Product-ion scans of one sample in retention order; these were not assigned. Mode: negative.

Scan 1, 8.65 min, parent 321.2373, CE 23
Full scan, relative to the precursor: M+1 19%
116.9884: 49; 149.0913: 89; 177.1171: 100; 188.9904: 37; 193.9894: 52; 209.0176: 38; 216.9861: 65; 218.9933: 67; 228.9796: 65; 237.0130: 40; 246.9765: 45; 252.9827: 39; 253.2100: 46; 254.9853: 51; 259.2417: 35; 260.9992: 60; 265.1396: 61; 280.9907: 40; 281.0188: 49; 301.9683: 35; 304.9719: 81; 321.2409: 45

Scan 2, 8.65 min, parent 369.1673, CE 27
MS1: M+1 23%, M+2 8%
116.0608: 5; 145.0810: 7; 198.9970: 3; 214.9847: 3; 236.0121: 4; 240.9875: 3; 242.9602: 2; 248.9391: 4; 248.9925: 3; 266.9766: 4; 282.9868: 4; 300.9660: 4; 308.9997: 3; 311.1570: 3; 313.1380: 3; 328.9558: 3; 328.9759: 3; 331.9908: 4; 332.9877: 3; 344.9695: 3; 350.9781: 7; 369.1677: 100

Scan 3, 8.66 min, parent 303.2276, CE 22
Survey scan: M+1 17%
104.9937: 35; 116.9923: 30; 133.0549: 49; 163.9873: 43; 165.9873: 47; 168.0619: 68; 182.9810: 47; 206.9859: 52; 207.0401: 44; 214.9883: 35; 223.1859: 44; 225.2070: 37; 229.8506: 34; 233.9541: 39; 240.9884: 34; 262.9825: 32; 264.9810: 100; 265.9890: 40; 271.1922: 32; 282.9673: 68; 282.9942: 61; 285.0120: 35

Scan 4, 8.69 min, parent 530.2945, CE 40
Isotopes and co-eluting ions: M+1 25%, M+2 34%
152.9914: 2; 168.0395: 5; 224.0643: 7; 255.2279: 100; 256.2319: 19

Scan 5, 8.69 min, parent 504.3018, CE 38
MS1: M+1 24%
152.9904: 5; 168.0380: 6; 224.0645: 9; 242.0709: 2; 279.1816: 3; 279.2277: 100; 280.2290: 26; 281.2402: 7

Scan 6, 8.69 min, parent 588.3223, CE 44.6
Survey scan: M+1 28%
122.9825: 9; 134.9790: 12; 152.9908: 27; 166.9839: 6; 168.0393: 57; 174.9785: 5; 191.1052: 12; 224.0176: 8; 224.0650: 40; 229.0019: 7; 242.0763: 11; 259.2427: 6; 303.1956: 14; 303.2292: 100; 304.2254: 12; 305.2136: 9; 305.2422: 55; 306.2508: 7; 335.9888: 5; 344.9665: 6; 376.9726: 6; 377.0164: 5

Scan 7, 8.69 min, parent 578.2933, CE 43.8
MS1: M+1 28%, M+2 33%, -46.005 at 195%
104.9595: 4; 151.1280: 4; 152.9932: 8; 163.1457: 4; 168.0396: 25; 169.0420: 5; 205.1928: 4; 224.0650: 32; 231.2067: 3; 242.0747: 6; 259.2185: 7; 259.2370: 14; 296.9521: 6; 302.9852: 4; 303.2272: 100; 304.2277: 19; 305.2436: 22; 306.2416: 4; 330.9350: 4; 374.9816: 4; 376.9968: 5; 396.9804: 4

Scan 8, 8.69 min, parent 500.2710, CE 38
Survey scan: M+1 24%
113.0220: 3; 140.0065: 7; 149.1214: 3; 152.9901: 12; 168.0394: 6; 196.0320: 14; 214.0440: 3; 219.1348: 3; 224.0433: 3; 224.0650: 8; 227.1967: 3; 242.0763: 5; 259.2369: 6; 260.2402: 4; 279.1756: 4; 279.2277: 100; 285.2080: 4; 303.2267: 21; 304.2307: 9; 305.2485: 14; 306.2469: 3; 328.9830: 4

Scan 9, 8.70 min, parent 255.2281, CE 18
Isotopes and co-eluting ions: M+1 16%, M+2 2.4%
108.9906: 1; 113.0940: 7; 174.9758: 9; 192.9728: 3; 192.9897: 2; 203.8235: 2; 208.9893: 1; 209.1837: 3; 211.2008: 3; 216.9863: 9; 219.8002: 1; 219.8467: 2; 219.8625: 1; 236.9729: 2; 255.2274: 100

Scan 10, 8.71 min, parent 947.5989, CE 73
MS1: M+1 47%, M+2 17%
140.0092: 5; 152.9917: 3; 196.0329: 9; 214.0444: 3; 255.2279: 100; 256.2298: 16; 257.2308: 3

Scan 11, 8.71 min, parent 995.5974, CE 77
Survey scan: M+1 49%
107.0845: 6; 140.0063: 33; 152.9906: 18; 154.9871: 6; 166.0217: 5; 196.0327: 60; 214.0434: 12; 227.1974: 24; 255.2275: 100; 256.2303: 27; 259.2365: 7; 260.2402: 5; 279.2283: 51; 280.1775: 6; 280.2197: 20; 281.2419: 37; 282.2412: 8; 303.2281: 75; 304.2337: 15; 305.1915: 8; 305.2423: 38; 306.2422: 7

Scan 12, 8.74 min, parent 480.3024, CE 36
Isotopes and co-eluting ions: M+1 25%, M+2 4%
168.0406: 3; 224.0648: 7; 255.2287: 100; 256.2322: 24

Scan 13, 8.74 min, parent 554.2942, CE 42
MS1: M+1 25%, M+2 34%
152.9903: 6; 168.0404: 8; 224.0641: 8; 279.2272: 100; 280.2305: 23; 281.2433: 14; 282.2451: 4

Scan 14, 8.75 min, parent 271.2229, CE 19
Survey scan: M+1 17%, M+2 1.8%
138.9931: 3; 156.9871: 3; 158.9788: 3; 185.0385: 2; 204.9848: 3; 216.9804: 3; 223.1667: 2; 223.2005: 7; 225.1822: 8; 225.2171: 100; 226.2203: 21; 227.2274: 4; 238.8422: 2; 253.2118: 4; 271.2204: 38

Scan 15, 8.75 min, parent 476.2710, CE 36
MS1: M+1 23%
140.0084: 3; 152.9915: 3; 168.0393: 4; 196.0340: 4; 224.0644: 6; 253.2113: 3; 255.2280: 100; 279.2271: 14; 280.2304: 4; 281.2424: 18; 282.2457: 4

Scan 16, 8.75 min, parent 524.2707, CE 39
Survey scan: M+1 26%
121.9980: 16; 136.1102: 15; 140.0072: 93; 152.9908: 53; 168.0395: 47; 191.0988: 17; 196.0338: 96; 214.0463: 23; 224.0632: 76; 241.2096: 100; 242.1847: 24; 242.2153: 34; 253.2044: 31; 303.2231: 69; 314.2076: 21; 318.9941: 20; 329.2414: 53; 340.9791: 21; 352.9769: 18; 385.9646: 34; 406.9760: 24; 426.9767: 16

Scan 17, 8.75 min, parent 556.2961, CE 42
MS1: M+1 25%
108.9883: 2; 152.9894: 6; 168.0373: 5; 224.0638: 19; 234.9941: 2; 242.0722: 6; 244.0781: 2; 246.9837: 2; 279.2277: 100; 280.2309: 29; 281.1951: 9; 281.2420: 83; 282.2456: 13; 291.0012: 2; 352.9788: 3; 400.0078: 2; 438.9678: 2

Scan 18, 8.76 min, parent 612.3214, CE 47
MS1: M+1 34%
152.9944: 38; 168.0399: 36; 180.9678: 24; 196.0323: 25; 224.0630: 100; 225.0734: 29; 242.0716: 48; 255.2286: 31; 304.9706: 34; 306.9764: 23; 327.2207: 50; 329.2389: 23; 334.9735: 28; 352.9773: 54; 370.9816: 32; 378.9842: 19; 402.9630: 26; 408.9836: 30; 409.9837: 23; 418.9918: 26; 428.9860: 22; 473.9565: 22

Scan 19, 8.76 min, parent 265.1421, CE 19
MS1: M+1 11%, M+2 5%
102.0114: 2; 109.9645: 2; 116.9779: 3; 116.9926: 5; 121.0304: 1; 140.9867: 3; 151.1100: 1; 179.0042: 3; 180.9892: 4; 190.9942: 4; 192.9003: 4; 199.0166: 2; 200.9910: 5; 204.9863: 2; 206.9840: 2; 216.9767: 7; 240.9831: 3; 244.9736: 4; 246.9669: 4; 262.3049: 1; 265.1428: 100

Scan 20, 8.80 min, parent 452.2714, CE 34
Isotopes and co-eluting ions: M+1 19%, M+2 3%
140.0065: 6; 196.0343: 13; 255.2276: 100; 256.2310: 14

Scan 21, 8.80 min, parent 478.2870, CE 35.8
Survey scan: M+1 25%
152.9919: 3; 168.0394: 5; 224.0647: 8; 255.2287: 100; 256.2318: 20; 281.2430: 7

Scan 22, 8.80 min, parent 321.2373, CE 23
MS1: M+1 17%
113.0165: 81; 134.9749: 46; 166.9909: 59; 176.9760: 90; 192.9818: 35; 194.9899: 47; 207.1346: 88; 226.9893: 40; 234.9671: 38; 240.9831: 100; 243.9925: 80; 252.0310: 36; 252.9830: 59; 255.9854: 80; 261.9948: 56; 262.9733: 38; 263.9938: 39; 282.9761: 82; 282.9976: 63; 302.9756: 97; 305.2418: 60; 321.2372: 76

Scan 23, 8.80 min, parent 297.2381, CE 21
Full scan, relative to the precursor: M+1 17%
109.0063: 5; 119.0429: 9; 131.0089: 6; 137.9032: 6; 155.9724: 6; 168.9832: 4; 169.9986: 8; 172.9808: 5; 183.0075: 100; 184.0119: 33; 184.9983: 4; 185.0413: 8; 186.0081: 5; 197.0222: 8; 225.0538: 4; 230.9808: 4; 235.9823: 7; 251.2315: 12; 260.9929: 5; 278.9803: 5; 280.9931: 5; 297.2373: 18

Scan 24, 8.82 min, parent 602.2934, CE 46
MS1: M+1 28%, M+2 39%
108.8986: 30; 118.9858: 37; 130.9899: 44; 135.0761: 29; 152.9902: 29; 168.0389: 100; 176.9922: 28; 224.0625: 97; 242.0705: 29; 283.2356: 78; 290.9816: 31; 327.2249: 33; 328.2266: 31; 329.2431: 51; 330.2473: 32; 364.9673: 33; 386.9808: 28; 390.9716: 95; 391.9810: 44; 400.9227: 31; 400.9930: 32; 440.9688: 57

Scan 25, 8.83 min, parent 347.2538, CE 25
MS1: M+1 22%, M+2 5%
101.0208: 22; 118.9859: 23; 163.0697: 26; 165.1544: 24; 195.1308: 51; 217.0625: 22; 222.9969: 22; 240.9834: 100; 256.9749: 30; 259.1958: 28; 260.9701: 22; 268.9851: 22; 269.1480: 32; 270.1512: 33; 284.9872: 33; 288.9883: 25; 289.2427: 39; 308.9915: 21; 310.9666: 27; 312.2492: 25; 328.9808: 38; 331.2174: 26

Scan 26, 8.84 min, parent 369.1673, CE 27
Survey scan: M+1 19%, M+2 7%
175.1361: 4; 178.9889: 3; 186.9930: 3; 198.9969: 2; 216.9906: 2; 220.9902: 3; 228.9853: 2; 238.1859: 3; 268.9810: 2; 278.2399: 2; 280.9881: 3; 286.9843: 3; 290.9970: 3; 304.9763: 4; 308.9865: 3; 320.9876: 3; 324.2257: 2; 325.2939: 2; 328.9780: 4; 330.9726: 3; 331.0314: 2; 369.1667: 100

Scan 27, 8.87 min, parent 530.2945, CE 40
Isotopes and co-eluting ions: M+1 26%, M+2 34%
152.9923: 3; 224.0645: 6; 255.2291: 100; 255.3116: 2; 256.2312: 18

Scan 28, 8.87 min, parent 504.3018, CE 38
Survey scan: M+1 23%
104.9691: 2; 152.9897: 6; 168.0386: 16; 224.0631: 11; 248.9944: 2; 279.1700: 2; 279.2270: 100; 280.2301: 23; 281.2095: 4; 281.2431: 72; 282.2452: 16; 446.9814: 2

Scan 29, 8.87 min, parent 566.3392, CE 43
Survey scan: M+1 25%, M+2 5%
152.9927: 5; 168.0363: 4; 224.0639: 10; 242.0727: 4; 280.2311: 2; 281.2433: 100; 282.2472: 26; 409.0235: 2

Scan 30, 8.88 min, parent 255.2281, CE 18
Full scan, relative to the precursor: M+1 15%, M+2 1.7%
104.9933: 5; 140.9916: 8; 156.9655: 4; 175.0202: 2; 214.9847: 5; 218.9764: 5; 235.0415: 2; 255.2271: 100

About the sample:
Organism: Homo sapiens
Mass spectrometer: Agilent 6550 QTOF
Study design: Case-control metabolomics of follicular fluid from women undergoing IVF, comparing women with unexplained infertility to controls whose male partners had abnormal semen parameters. Samples were analysed by HILIC and reversed-phase LC-MS/MS in positive and negative modes.
Method: RPLC negative mode
Clinical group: unexplained infertility
Material: follicular fluid
Sample: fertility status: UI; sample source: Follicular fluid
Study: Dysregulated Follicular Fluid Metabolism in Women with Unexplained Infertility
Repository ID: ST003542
